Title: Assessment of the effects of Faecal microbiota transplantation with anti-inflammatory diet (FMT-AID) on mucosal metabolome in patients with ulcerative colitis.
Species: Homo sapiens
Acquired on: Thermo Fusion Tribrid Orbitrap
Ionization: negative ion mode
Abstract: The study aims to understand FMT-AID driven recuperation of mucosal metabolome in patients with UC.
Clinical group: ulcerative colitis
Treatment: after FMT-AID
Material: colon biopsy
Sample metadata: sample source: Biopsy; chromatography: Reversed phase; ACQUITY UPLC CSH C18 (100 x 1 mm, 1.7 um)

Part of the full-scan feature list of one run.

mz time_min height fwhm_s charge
132.9462 2.43 1.1e4 14 -
159.9392 2.46 1.6e5 96 -
197.8081 2.46 1.2e5 26 -
195.8110 2.46 8.7e4 21 -
171.9469 2.46 4.6e4 105 -
187.8611 2.46 3.0e4 23 -
250.9791 2.46 2.3e4 33 -
274.9733 2.46 2.3e4 39 -
212.9738 2.46 2.1e4 14 -
207.9190 2.46 2.1e4 46 -
212.9808 2.46 1.5e4 31 -
174.0773 2.46 1.4e4 9 -
432.0185 2.46 1.4e4 12 -
148.0074 2.46 1.3e4 21 -
235.9193 2.46 1.1e4 35 -
182.9912 2.49 1.7e5 38 -
357.9250 2.49 7.6e4 51 -
204.9426 2.49 6.4e4 52 -
199.8051 2.49 5.3e4 26 -
214.9291 2.49 3.9e4 31 -
172.9624 2.49 3.8e4 35 -
234.9533 2.49 2.2e4 44 -
327.0104 2.49 2.1e4 112 -
222.8301 2.49 1.8e4 10 -
363.8817 2.49 1.7e4 32 -
214.8802 2.49 1.5e4 14 -
224.8272 2.49 1.5e4 10 -
442.9789 2.49 1.5e4 75 -
539.0683 2.49 1.4e4 12 -
256.8469 2.49 1.3e4 47 -
277.9372 2.52 3.1e4 28 -
243.9319 2.52 3.0e4 28 -
233.9032 2.52 2.8e4 19 -
275.8456 2.52 2.3e4 16 -
277.8428 2.52 2.1e4 14 -
220.8146 2.52 1.8e4 24 -
234.9628 2.52 1.8e4 24 -
161.0091 2.52 1.8e4 35 -
434.8602 2.52 1.6e4 14 -
157.8629 2.52 1.5e4 21 -
336.0612 2.52 1.5e4 30 -
389.8629 2.52 1.3e4 16 -
330.0617 2.52 1.3e4 16 -
202.9160 2.52 1.1e4 10 -
255.8226 2.55 1.4e5 24 -
554.1247 2.55 4.7e4 43 1
345.0112 2.55 2.8e4 84 -
224.9215 2.55 2.7e4 112 -
189.8583 2.55 2.1e4 28 -
244.9620 2.55 2.0e4 35 -
105.9358 2.55 1.7e4 98 -
209.8339 2.55 1.4e4 16 -
335.8572 2.55 1.4e4 17 -
324.0267 2.55 1.3e4 49 -
256.9097 2.55 1.3e4 9 -
252.9972 2.55 1.3e4 12 -
254.9219 2.55 1.3e4 28 -
230.8434 2.55 1.3e4 9 -
420.9970 2.58 3.7e4 75 -
305.9322 2.58 3.5e4 31 -
263.8528 2.58 2.1e4 31 -
179.9094 2.58 1.7e4 85 -
320.0930 2.58 1.4e4 10 -
327.9142 2.58 1.3e4 19 -
489.9341 2.58 1.1e4 47 -
164.9570 2.61 9.5e4 114 -
412.9988 2.61 2.7e4 77 -
213.8799 2.61 2.2e4 91 -
380.9880 2.61 2.0e4 70 -
536.0703 2.61 1.5e4 59 -
323.0403 2.61 1.4e4 12 -
361.0915 2.61 1.2e4 9 -
256.8937 2.61 1.1e4 14 -
391.0168 2.63 1.2e5 80 1
143.9327 2.63 6.3e4 91 -
174.0231 2.63 2.9e4 16 -
242.0108 2.63 2.9e4 17 -
89.0257 2.63 2.4e4 26 -
161.9356 2.66 6.8e4 107 -
241.8922 2.66 5.2e4 94 -
422.9549 2.66 3.8e4 80 -
421.9464 2.66 3.5e4 63 -
162.9338 2.66 2.0e4 119 -
185.8751 2.66 1.5e4 17 -
483.0411 2.66 1.5e4 17 -
157.8724 2.66 1.2e4 16 -
451.1027 2.69 3.4e4 21 -
155.0098 2.69 2.0e4 67 -
172.0616 2.69 2.0e4 12 -
481.0827 2.69 2.0e4 21 -
199.8511 2.69 1.3e4 28 -
419.0919 2.69 1.2e4 19 -
124.0073 2.69 1.2e4 26 -
446.1109 2.69 1.2e4 19 -
351.1133 2.72 6.2e4 82 -
448.0777 2.72 1.7e4 66 -
482.0325 2.72 1.3e4 14 -
264.1375 2.75 4.1e4 19 -
146.9233 2.75 3.4e4 92 -
281.9505 2.75 1.9e4 7 -
309.1097 2.75 1.5e4 30 -
197.0317 2.78 2.2e5 28 1
339.9928 2.78 5.3e4 207 -
235.9445 2.78 1.7e4 9 -
177.9031 2.78 1.6e4 87 -
142.9363 2.78 1.4e4 84 -
198.8854 2.78 1.1e4 12 -
237.8884 2.78 1.1e4 21 -
418.0976 2.81 3.8e4 75 -
338.0670 2.84 4.0e4 40 -
133.0506 2.84 2.3e4 16 -
322.0720 2.84 1.9e4 33 -
671.0752 2.84 1.6e4 45 -
151.0400 2.84 1.3e4 91 -
613.1530 2.87 6.3e4 38 -
194.9059 2.87 4.2e4 103 -
368.0619 2.87 1.5e4 70 -
171.0275 2.90 9.2e4 14 -
185.9626 2.90 7.2e4 14 -
88.9880 2.90 5.9e4 95 -
247.9628 2.90 4.0e4 14 -
159.0106 2.90 3.4e4 98 -
299.9195 2.90 2.2e4 89 -
611.1162 2.90 2.0e4 30 -
160.9987 2.90 1.6e4 7 -
188.0177 2.90 1.4e4 9 -
232.9983 2.90 1.2e4 9 -
306.0770 2.92 6.3e4 47 -
665.0631 2.92 4.7e4 38 -
173.4679 2.92 4.5e4 84 -
238.9131 2.92 3.2e4 68 -
732.0453 2.92 3.0e4 40 1
731.0942 2.92 1.6e4 31 -
243.9683 2.92 1.4e4 12 -
191.9362 2.92 1.1e4 12 -
323.0401 2.92 1.0e4 24 -
67.9051 2.95 1.1e5 40 -
711.0718 2.95 4.6e4 38 1
67.9057 2.95 4.5e4 40 -
205.9328 2.95 2.5e4 91 -
68.0165 2.95 2.5e4 30 -
637.6021 2.95 2.4e4 30 2
345.1422 2.95 1.8e4 16 -
354.0619 2.95 1.7e4 69 -
285.0732 2.95 1.6e4 38 -
648.5930 2.95 1.6e4 19 -
304.0613 2.95 1.5e4 31 -
689.0479 2.95 1.1e4 17 -
161.0455 2.98 2.1e5 17 1
404.1794 2.98 1.5e5 23 1
655.1102 2.98 1.0e5 42 1
303.0838 2.98 6.0e4 45 -
709.1118 2.98 5.6e4 40 1
159.8938 2.98 3.4e4 105 -
667.0667 2.98 2.2e4 42 -
70.3475 2.98 1.5e4 26 -
472.1670 2.98 1.2e4 17 -
347.0528 2.98 1.2e4 30 -
662.0626 2.98 1.1e4 14 -
112.0404 2.98 1.1e4 52 -
170.0458 2.98 1.1e4 28 -
666.0525 2.98 1.1e4 14 -
664.0576 3.01 1.4e5 38 -
649.0918 3.01 3.4e4 30 -
125.0356 3.01 1.5e4 14 -
687.0479 3.01 1.4e4 17 -
700.0343 3.01 1.3e4 36 -
677.0922 3.04 3.0e4 42 -
89.0256 3.04 2.8e4 64 -
91.0049 3.04 2.4e4 36 -
611.1690 3.04 2.4e4 33 -
99.0451 3.04 1.5e4 42 -
102.9334 3.04 1.3e4 38 -
199.0724 3.04 1.2e4 16 -
296.9997 3.07 3.3e4 103 -
138.9875 3.07 2.0e4 103 -
213.8875 3.07 1.8e4 75 -
161.9256 3.07 1.2e4 70 -
391.9011 3.10 4.7e4 101 -
123.9464 3.10 3.7e4 110 -
112.9991 3.10 3.6e4 337 -
276.0211 3.10 1.5e4 85 -
257.0782 3.10 1.5e4 35 -
435.1198 3.13 3.0e4 59 -
216.9096 3.13 2.9e4 135 -
105.0193 3.16 1.2e5 105 -
91.0051 3.16 2.1e4 23 -
219.0776 3.18 8.2e4 14 -
209.9354 3.18 1.0e4 23 -
198.9364 3.21 3.7e4 94 -
292.1406 3.21 1.7e4 28 -
127.0400 3.21 1.1e4 43 -
129.0556 3.24 1.3e5 256 1
422.0882 3.24 7.8e4 73 1
203.9365 3.24 2.1e4 98 -
112.0040 3.24 1.5e4 219 -
237.0882 3.24 1.3e4 24 -
129.9363 3.27 1.4e5 94 -
205.9359 3.27 4.1e4 91 -
196.8853 3.30 8.0e4 147 -
197.9024 3.30 7.4e4 91 -
163.9413 3.30 4.4e4 91 -
460.0190 3.30 2.5e4 82 -
220.9087 3.30 1.7e4 51 -
189.9316 3.30 1.6e4 101 -
375.8441 3.30 1.3e4 63 -
226.9277 3.30 1.1e4 31 -
246.8867 3.33 2.1e4 108 -
490.8183 3.33 1.8e4 89 -
437.9065 3.33 1.5e4 84 -
180.9124 3.33 1.2e4 61 -
258.9162 3.36 5.5e4 87 -
179.9362 3.36 3.5e4 87 -
218.0671 3.36 2.2e4 33 -
248.9002 3.36 1.8e4 91 -
317.8308 3.36 1.6e4 85 -
198.8853 3.36 1.2e4 37 -
199.8510 3.36 1.0e4 19 -
241.8827 3.39 1.2e5 87 -
144.0666 3.39 7.2e4 124 -
227.0674 3.39 4.0e4 14 -
263.0443 3.39 2.5e4 14 -
277.8771 3.39 1.8e4 85 -
102.9334 3.39 1.7e4 35 -
130.9364 3.39 1.7e4 108 -
92.9279 3.39 1.2e4 26 -
170.8708 3.39 1.2e4 38 -
482.0008 3.39 1.1e4 31 -
273.0732 3.42 8.0e4 14 -
261.8513 3.42 6.6e4 92 -
160.8419 3.42 3.5e4 54 -
310.9315 3.42 3.4e4 77 -
226.9182 3.42 2.9e4 105 -
146.9612 3.42 2.9e4 97 -
194.9243 3.42 2.9e4 91 -
290.0633 3.42 2.6e4 12 -
102.0196 3.42 2.2e4 393 -
315.8337 3.42 2.2e4 87 -
157.8721 3.42 1.8e4 33 -
137.8990 3.42 1.6e4 80 -
209.0668 3.42 1.5e4 114 -
178.9489 3.42 1.2e4 42 -
384.9360 3.42 1.0e4 23 -
146.9385 3.45 1.4e5 91 -
164.9475 3.45 1.1e5 112 -
242.9437 3.45 8.8e4 89 -
163.8973 3.45 8.4e4 89 -
186.9295 3.45 6.8e4 92 -
260.9166 3.45 2.8e4 87 -
185.8750 3.45 2.2e4 37 -
311.8339 3.45 1.9e4 84 -
506.9740 3.45 1.7e4 68 -
424.8188 3.45 1.6e4 68 -
257.0071 3.45 1.4e4 112 -
443.8661 3.45 1.1e4 18 -
225.8974 3.47 1.8e5 89 -
360.9714 3.47 1.0e5 108 -
219.8455 3.47 6.4e4 52 -
275.8800 3.47 5.5e4 89 -
98.9558 3.47 5.4e4 166 -
184.9160 3.47 4.4e4 115 -
309.8704 3.47 4.0e4 84 -
102.9487 3.47 3.7e4 89 -
267.8483 3.47 3.5e4 58 -
236.8781 3.47 2.7e4 140 -
231.8714 3.47 2.4e4 85 -
309.8798 3.47 2.1e4 84 -
158.8931 3.47 2.0e4 135 -
130.9835 3.47 1.7e4 92 -
289.8859 3.47 1.6e4 78 -
248.9039 3.47 1.6e4 56 -
264.8727 3.47 1.6e4 77 -
275.9064 3.47 1.5e4 61 -
428.9589 3.47 1.3e4 82 -
420.0100 3.47 1.3e4 49 -
121.9439 3.47 1.2e4 56 -
182.8966 3.47 1.1e4 45 -
459.8885 3.47 1.1e4 11 -
280.8257 3.51 6.2e4 51 -
352.8541 3.51 5.4e4 87 -
101.9411 3.51 5.4e4 87 -
307.8564 3.51 3.6e4 89 -
254.9172 3.51 2.7e4 58 -
257.9139 3.51 2.6e4 87 -
219.9313 3.51 2.4e4 92 -
275.9189 3.51 2.4e4 87 -
121.9045 3.51 2.3e4 87 -
233.9470 3.51 2.1e4 92 -
161.8940 3.51 2.1e4 126 -
143.9352 3.51 2.0e4 96 -
536.8237 3.51 1.9e4 87 -
148.9187 3.51 1.8e4 84 -
240.9030 3.51 1.7e4 82 -
160.9760 3.51 1.7e4 87 -
359.8531 3.51 1.7e4 80 -
157.8628 3.51 1.5e4 56 -
188.9331 3.51 1.5e4 85 -
223.8489 3.51 1.5e4 25 -
148.9389 3.51 1.4e4 85 -
233.1548 3.51 1.3e4 47 -
169.0869 3.51 1.2e4 77 -
100.9259 3.51 1.2e4 23 -
380.0160 3.51 1.2e4 30 -
235.9333 3.51 1.1e4 19 -
142.9138 3.53 1.5e5 54 -
257.8194 3.53 1.3e5 56 -
233.9310 3.53 8.2e4 91 -
155.8740 3.53 7.4e4 44 -
228.8461 3.53 6.1e4 30 -
119.9075 3.53 6.1e4 91 -
265.8512 3.53 6.1e4 54 -
335.8915 3.53 5.5e4 84 -
307.8909 3.53 4.8e4 84 -
162.8934 3.53 4.6e4 110 -
135.9019 3.53 4.6e4 94 -
291.8654 3.53 3.5e4 85 -
218.8172 3.53 3.4e4 44 -
326.9038 3.53 3.2e4 68 -
165.8943 3.53 2.9e4 89 -
210.8799 3.53 2.8e4 40 -
125.8731 3.53 2.7e4 42 -
288.8576 3.53 2.6e4 42 -
420.8418 3.53 2.6e4 84 -
375.8785 3.53 2.4e4 77 -
329.8389 3.53 2.3e4 85 -
309.8568 3.53 2.3e4 87 -
328.9041 3.53 1.9e4 82 -
378.9189 3.53 1.5e4 49 -
134.8660 3.53 1.5e4 42 -
221.8518 3.53 1.5e4 23 -
156.0301 3.53 1.3e4 53 -
402.0116 3.53 1.2e4 66 -
231.8538 3.53 1.2e4 40 -
171.1026 3.53 1.2e4 77 -
167.8366 3.53 1.2e4 12 -
444.0699 3.53 1.2e4 37 -
191.9362 3.53 1.1e4 42 -
320.8867 3.53 1.1e4 21 -
202.8481 3.53 1.1e4 14 -
343.8678 3.53 1.0e4 14 -
256.8466 3.53 1.0e4 16 -
186.9036 3.56 1.9e5 54 -
285.9089 3.56 1.8e5 91 -
176.8748 3.56 7.3e4 51 -
205.8397 3.56 7.3e4 30 -
192.9289 3.56 7.2e4 92 -
207.8368 3.56 7.0e4 35 -
229.8744 3.56 6.9e4 87 -
217.8656 3.56 6.6e4 51 -
371.9015 3.56 6.1e4 85 -
227.8945 3.56 5.0e4 89 -
238.8749 3.56 4.6e4 40 -
230.8432 3.56 3.7e4 33 -
220.8143 3.56 3.5e4 44 -
273.0021 3.56 2.9e4 96 -
142.9961 3.56 2.9e4 108 -
183.8483 3.56 2.8e4 54 -
236.9267 3.56 2.5e4 82 -
208.9347 3.56 2.4e4 85 -
347.0275 3.56 2.4e4 31 -
209.8338 3.56 2.2e4 35 -
187.9037 3.56 2.2e4 49 -
290.8543 3.56 2.0e4 85 -
232.9447 3.56 1.9e4 103 -
452.0210 3.56 1.8e4 63 -
202.9157 3.56 1.7e4 58 -
127.8701 3.56 1.6e4 44 -
143.9139 3.56 1.6e4 56 -
188.8877 3.56 1.6e4 99 -
259.1302 3.56 1.6e4 49 -
180.8786 3.56 1.5e4 51 -
421.8841 3.56 1.3e4 59 -
282.8226 3.56 1.3e4 35 -
283.9140 3.56 1.1e4 9 -
241.8237 3.56 1.1e4 11 -
215.8685 3.59 1.0e5 47 -
278.8287 3.59 9.5e4 44 -
303.9139 3.59 8.7e4 87 -
248.9607 3.59 7.6e4 58 -
157.0118 3.59 4.3e4 106 -
353.8965 3.59 4.3e4 85 -
221.8425 3.59 4.1e4 58 -
180.8996 3.59 3.9e4 92 -
316.9483 3.59 3.4e4 58 -
190.8884 3.59 2.2e4 112 -
178.8719 3.59 2.2e4 49 -
236.8862 3.59 2.0e4 70 -
240.8714 3.59 2.0e4 59 -
365.8837 3.59 1.9e4 84 -
142.9532 3.59 1.8e4 49 -
185.8454 3.59 1.7e4 56 -
237.9079 3.59 1.6e4 87 -
587.0310 3.59 1.5e4 64 -
238.9317 3.59 1.4e4 45 -
251.8524 3.59 1.4e4 28 -
184.8897 3.59 1.4e4 63 -
187.8887 3.59 1.3e4 91 -
291.8749 3.59 1.3e4 68 -
204.9667 3.59 1.3e4 63 -
222.8113 3.59 1.2e4 12 -
